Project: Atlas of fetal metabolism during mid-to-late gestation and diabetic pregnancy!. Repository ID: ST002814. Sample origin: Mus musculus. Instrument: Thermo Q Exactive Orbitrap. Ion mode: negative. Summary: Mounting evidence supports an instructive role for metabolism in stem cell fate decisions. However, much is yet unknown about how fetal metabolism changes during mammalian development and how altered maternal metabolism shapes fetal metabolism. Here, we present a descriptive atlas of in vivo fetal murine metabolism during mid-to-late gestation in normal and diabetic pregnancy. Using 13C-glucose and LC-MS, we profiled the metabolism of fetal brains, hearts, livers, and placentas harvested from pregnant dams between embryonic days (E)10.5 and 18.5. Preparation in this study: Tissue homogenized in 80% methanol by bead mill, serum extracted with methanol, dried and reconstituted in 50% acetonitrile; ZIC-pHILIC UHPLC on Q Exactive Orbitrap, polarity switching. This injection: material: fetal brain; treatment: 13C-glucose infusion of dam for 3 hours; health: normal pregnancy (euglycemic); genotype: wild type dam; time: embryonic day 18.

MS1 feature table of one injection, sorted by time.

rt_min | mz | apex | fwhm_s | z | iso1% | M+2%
3.05 | 255.0958 | 2.3e4 | 52 | - | - | -
3.05 | 203.0000 | 1.6e4 | 23 | - | - | -
3.05 | 103.0496 | 1.5e4 | 26 | - | - | -
3.05 | 325.1051 | 1.4e4 | 39 | - | - | -
3.11 | 446.1748 | 1.4e5 | 32 | 1 | 22 | -
3.11 | 222.0752 | 7.0e4 | 49 | - | - | -
3.11 | 149.0448 | 6.9e4 | 39 | - | - | -
3.11 | 255.0870 | 3.8e4 | 55 | - | - | -
3.11 | 158.0439 | 2.7e4 | 39 | - | - | -
3.11 | 226.0463 | 2.2e4 | 29 | - | - | -
3.11 | 225.0749 | 1.6e4 | 52 | - | - | -
3.16 | 310.1137 | 3.0e4 | 42 | - | - | -
3.16 | 111.0067 | 2.7e4 | 39 | - | - | -
3.16 | 182.0442 | 2.2e4 | 32 | - | - | -
3.16 | 415.1516 | 1.7e4 | 33 | - | - | -
3.16 | 218.1470 | 1.3e4 | 29 | - | - | -
3.16 | 423.1743 | 1.3e4 | 23 | - | - | -
3.16 | 237.0530 | 1.3e4 | 19 | - | - | -
3.21 | 281.0970 | 1.9e5 | 64 | 1 | 9 | -
3.21 | 163.0695 | 6.8e4 | 45 | - | - | -
3.21 | 309.1104 | 5.4e4 | 52 | - | - | -
3.21 | 137.9385 | 4.2e4 | 222 | - | - | -
3.21 | 167.0516 | 2.2e4 | 57 | - | - | -
3.21 | 218.0581 | 1.9e4 | 45 | - | - | -
3.21 | 103.0268 | 1.5e4 | 36 | - | - | -
3.21 | 320.8930 | 1.5e4 | 68 | - | - | -
3.21 | 429.1258 | 1.4e4 | 29 | - | - | -
3.21 | 166.0794 | 1.3e4 | 32 | - | - | -
3.21 | 662.2554 | 1.0e4 | 23 | - | - | -
3.27 | 322.0746 | 9.2e4 | 48 | - | - | -
3.27 | 163.0162 | 7.8e4 | 32 | - | - | -
3.27 | 132.0104 | 7.5e4 | 39 | - | - | -
3.27 | 459.1928 | 7.1e4 | 33 | - | - | -
3.27 | 218.0690 | 6.6e4 | 23 | - | - | -
3.27 | 215.0654 | 6.4e4 | 48 | 1 | 23 | -
3.27 | 219.0993 | 3.1e4 | 48 | - | - | -
3.27 | 445.1966 | 2.9e4 | 32 | - | - | -
3.27 | 218.0873 | 2.7e4 | 48 | - | - | -
3.27 | 218.1226 | 2.3e4 | 16 | - | - | -
3.27 | 344.1438 | 1.9e4 | 58 | - | - | -
3.27 | 392.1170 | 1.4e4 | 39 | - | - | -
3.27 | 109.0388 | 1.1e4 | 39 | - | - | -
3.27 | 328.1531 | 9.9e3 | 29 | - | - | -
3.32 | 218.0664 | 7.5e4 | 52 | - | - | -
3.32 | 218.0905 | 7.4e4 | 52 | - | - | -
3.32 | 218.1339 | 6.7e4 | 42 | - | - | -
3.32 | 218.0927 | 6.7e4 | 39 | - | - | -
3.32 | 400.0514 | 5.8e4 | 45 | - | - | -
3.32 | 451.1700 | 5.7e4 | 42 | - | - | -
3.32 | 198.9522 | 5.5e4 | 169 | - | - | -
3.32 | 179.0330 | 4.8e4 | 39 | - | - | -
3.32 | 254.0783 | 4.0e4 | 42 | - | - | -
3.32 | 456.2319 | 3.7e4 | 39 | 1 | 24 | -
3.32 | 276.9297 | 2.8e4 | 154 | - | - | -
3.32 | 346.0467 | 2.7e4 | 36 | - | - | -
3.32 | 381.1307 | 2.5e4 | 32 | - | - | -
3.32 | 485.1965 | 2.2e4 | 19 | - | - | -
3.32 | 151.0105 | 2.1e4 | 22 | - | - | -
3.32 | 136.0054 | 1.8e4 | 23 | - | - | -
3.32 | 244.0978 | 1.6e4 | 45 | - | - | -
3.32 | 481.1746 | 1.6e4 | 33 | - | - | -
3.32 | 399.0551 | 1.6e4 | 39 | - | - | -
3.32 | 195.0313 | 1.5e4 | 23 | - | - | -
3.32 | 322.1054 | 1.4e4 | 19 | - | - | -
3.32 | 71.0481 | 1.4e4 | 33 | - | - | -
3.32 | 640.2740 | 1.4e4 | 39 | - | - | -
3.32 | 670.2791 | 1.1e4 | 26 | - | - | -
3.32 | 362.0210 | 1.1e4 | 19 | - | - | -
3.32 | 139.0129 | 9.2e3 | 19 | - | - | -
3.38 | 212.0003 | 1.6e5 | 23 | - | - | -
3.38 | 429.1880 | 1.5e5 | 42 | 1 | 18 | -
3.38 | 392.0659 | 1.4e5 | 39 | 1 | 15 | -
3.38 | 262.0654 | 9.1e4 | 45 | - | - | -
3.38 | 188.0544 | 8.6e4 | 48 | - | - | -
3.38 | 146.0801 | 5.1e4 | 55 | - | - | -
3.38 | 256.0574 | 3.4e4 | 39 | - | - | -
3.38 | 321.0782 | 3.2e4 | 42 | - | - | -
3.38 | 407.1438 | 2.4e4 | 45 | - | - | -
3.38 | 207.0855 | 2.0e4 | 39 | - | - | -
3.38 | 171.0755 | 1.8e4 | 106 | - | - | -
3.38 | 278.0394 | 1.7e4 | 39 | - | - | -
3.38 | 111.0307 | 1.6e4 | 13 | - | - | -
3.38 | 422.0333 | 1.5e4 | 39 | - | - | -
3.38 | 114.0177 | 1.4e4 | 106 | - | - | -
3.38 | 256.0754 | 1.3e4 | 26 | - | - | -
3.43 | 266.0876 | 4.1e4 | 39 | - | - | -
3.43 | 184.9859 | 2.8e4 | 112 | - | - | -
3.43 | 182.9738 | 2.7e4 | 49 | - | - | -
3.43 | 236.0028 | 1.7e4 | 62 | - | - | -
3.43 | 336.8962 | 1.5e4 | 74 | - | - | -
3.43 | 473.1516 | 1.3e4 | 26 | - | - | -
3.43 | 107.0483 | 1.3e4 | 55 | - | - | -
3.43 | 132.0282 | 1.1e4 | 32 | - | - | -
3.43 | 94.9912 | 9.6e3 | 23 | - | - | -
3.48 | 73.0277 | 1.3e5 | 45 | - | - | -
3.48 | 180.0394 | 5.7e4 | 42 | - | - | -
3.48 | 144.0281 | 5.0e4 | 45 | - | - | -
3.48 | 218.1104 | 4.4e4 | 55 | - | - | -
3.48 | 257.0758 | 4.0e4 | 39 | - | - | -
3.48 | 409.1800 | 3.1e4 | 29 | - | - | -
3.48 | 165.0538 | 2.3e4 | 32 | - | - | -
3.48 | 182.8960 | 1.8e4 | 29 | - | - | -
3.48 | 218.1195 | 1.7e4 | 68 | - | - | -
3.48 | 218.0162 | 1.5e4 | 32 | - | - | -
3.48 | 88.0103 | 1.0e4 | 32 | - | - | -
3.48 | 144.9654 | 1.0e4 | 19 | - | - | -
3.54 | 180.0316 | 1.2e5 | 45 | - | - | -
3.54 | 256.0919 | 5.2e4 | 38 | - | - | -
3.54 | 184.9313 | 2.6e4 | 131 | - | - | -
3.54 | 133.0590 | 2.1e4 | 32 | - | - | -
3.54 | 435.1952 | 1.3e4 | 22 | - | - | -
3.54 | 292.0841 | 1.2e4 | 26 | - | - | -
3.59 | 164.0003 | 2.0e5 | 35 | - | - | -
3.59 | 103.9970 | 9.3e4 | 370 | - | - | -
3.59 | 166.0373 | 4.4e4 | 38 | - | - | -
3.59 | 243.0790 | 4.1e4 | 48 | - | - | -
3.59 | 430.0934 | 2.7e4 | 26 | - | - | -
3.59 | 328.1049 | 2.0e4 | 29 | - | - | -
3.59 | 110.9738 | 1.8e4 | 22 | - | - | -
3.59 | 86.0229 | 1.6e4 | 103 | - | - | -
3.59 | 200.0013 | 1.1e4 | 81 | - | - | -
3.59 | 138.9991 | 1.1e4 | 13 | - | - | -
3.64 | 379.0126 | 1.1e5 | 32 | 1 | 14 | -
3.64 | 115.0017 | 9.3e4 | 115 | - | - | -
3.64 | 88.0386 | 8.0e4 | 58 | - | - | -
3.64 | 182.9537 | 6.9e4 | 169 | - | - | -
3.64 | 166.0083 | 6.6e4 | 19 | - | - | -
3.64 | 210.9840 | 5.2e4 | 54 | - | - | -
3.64 | 407.1077 | 5.0e4 | 26 | - | - | -
3.64 | 243.1331 | 4.5e4 | 90 | - | - | -
3.64 | 144.0645 | 4.0e4 | 54 | - | - | -
3.64 | 394.0895 | 3.9e4 | 25 | - | - | -
3.64 | 378.0083 | 2.8e4 | 29 | - | - | -
3.64 | 355.0585 | 2.8e4 | 38 | - | - | -
3.64 | 489.0985 | 2.7e4 | 23 | - | - | -
3.64 | 120.9945 | 2.3e4 | 35 | - | - | -
3.64 | 174.0540 | 2.3e4 | 44 | - | - | -
3.64 | 370.9523 | 2.2e4 | 23 | - | - | -
3.64 | 371.0317 | 2.2e4 | 44 | - | - | -
3.64 | 422.0710 | 1.9e4 | 47 | - | - | -
3.64 | 123.0544 | 1.5e4 | 77 | - | - | -
3.64 | 106.9788 | 1.3e4 | 22 | - | - | -
3.70 | 187.9978 | 1.6e5 | 35 | - | - | -
3.70 | 190.0159 | 1.6e5 | 38 | - | - | -
3.70 | 79.9551 | 1.0e5 | 32 | - | - | -
3.70 | 408.1120 | 8.4e4 | 32 | 1 | 14 | -
3.70 | 355.0227 | 6.4e4 | 19 | - | - | -
3.70 | 167.0153 | 5.2e4 | 38 | - | - | -
3.70 | 227.9903 | 4.1e4 | 26 | - | - | -
3.70 | 112.0384 | 3.8e4 | 93 | - | - | -
3.70 | 185.0116 | 3.7e4 | 41 | - | - | -
3.70 | 306.0243 | 3.5e4 | 23 | - | - | -
3.70 | 203.1017 | 3.0e4 | 32 | - | - | -
3.70 | 72.9913 | 2.7e4 | 47 | - | - | -
3.70 | 301.0702 | 2.5e4 | 19 | - | - | -
3.70 | 170.0185 | 2.4e4 | 28 | - | - | -
3.70 | 461.9643 | 2.0e4 | 22 | - | - | -
3.70 | 443.9536 | 1.8e4 | 16 | - | - | -
3.70 | 249.9984 | 1.7e4 | 19 | - | - | -
3.70 | 589.0944 | 1.2e4 | 13 | - | - | -
3.70 | 377.0403 | 1.1e4 | 16 | - | - | -
3.70 | 125.0225 | 9.6e3 | 35 | - | - | -
3.75 | 377.1030 | 1.2e5 | 38 | 1 | 15 | -
3.75 | 193.0801 | 1.1e5 | 48 | - | - | -
3.75 | 165.9920 | 8.1e4 | 29 | - | - | -
3.75 | 327.0826 | 3.1e4 | 47 | - | - | -
3.75 | 100.0021 | 2.7e4 | 32 | - | - | -
3.75 | 333.0409 | 2.2e4 | 16 | - | - | -
3.75 | 165.9875 | 2.0e4 | 16 | - | - | -
3.75 | 409.1259 | 1.7e4 | 48 | - | - | -
3.75 | 161.0800 | 1.6e4 | 32 | - | - | -
3.75 | 244.1283 | 1.5e4 | 58 | - | - | -
3.75 | 250.9766 | 1.4e4 | 22 | - | - | -
3.80 | 339.9805 | 1.1e5 | 32 | 1 | 15 | -
3.80 | 166.0090 | 6.5e4 | 38 | - | - | -
3.80 | 166.0102 | 6.1e4 | 25 | - | - | -
3.80 | 105.0448 | 5.6e4 | 38 | - | - | -
3.80 | 182.9554 | 5.5e4 | 25 | - | - | -
3.80 | 166.0294 | 3.9e4 | 92 | - | - | -
3.80 | 147.0641 | 3.6e4 | 51 | - | - | -
3.80 | 251.0767 | 3.3e4 | 38 | - | - | -
3.80 | 417.9574 | 2.2e4 | 26 | - | - | -
3.80 | 383.1104 | 1.9e4 | 26 | - | - | -
3.80 | 414.1174 | 1.9e4 | 16 | - | - | -
3.80 | 357.0950 | 1.4e4 | 13 | - | - | -
3.80 | 422.1399 | 1.3e4 | 16 | - | - | -
3.80 | 250.9937 | 1.3e4 | 22 | - | - | -
3.80 | 229.0700 | 1.2e4 | 29 | - | - | -
3.80 | 234.1561 | 1.0e4 | 77 | - | - | -
3.86 | 400.1582 | 8.1e4 | 22 | - | - | -
3.86 | 392.1356 | 6.0e4 | 38 | - | - | -
3.86 | 379.1695 | 4.1e4 | 19 | - | - | -
3.86 | 411.1060 | 3.9e4 | 54 | - | - | -
3.86 | 166.0452 | 3.3e4 | 41 | - | - | -
3.86 | 182.9807 | 2.7e4 | 45 | - | - | -
3.86 | 139.0493 | 2.5e4 | 38 | - | - | -
3.86 | 182.9750 | 2.5e4 | 35 | - | - | -
3.86 | 370.0549 | 2.3e4 | 28 | - | - | -
3.86 | 287.0686 | 1.8e4 | 38 | - | - | -
3.86 | 243.0853 | 1.4e4 | 16 | - | - | -
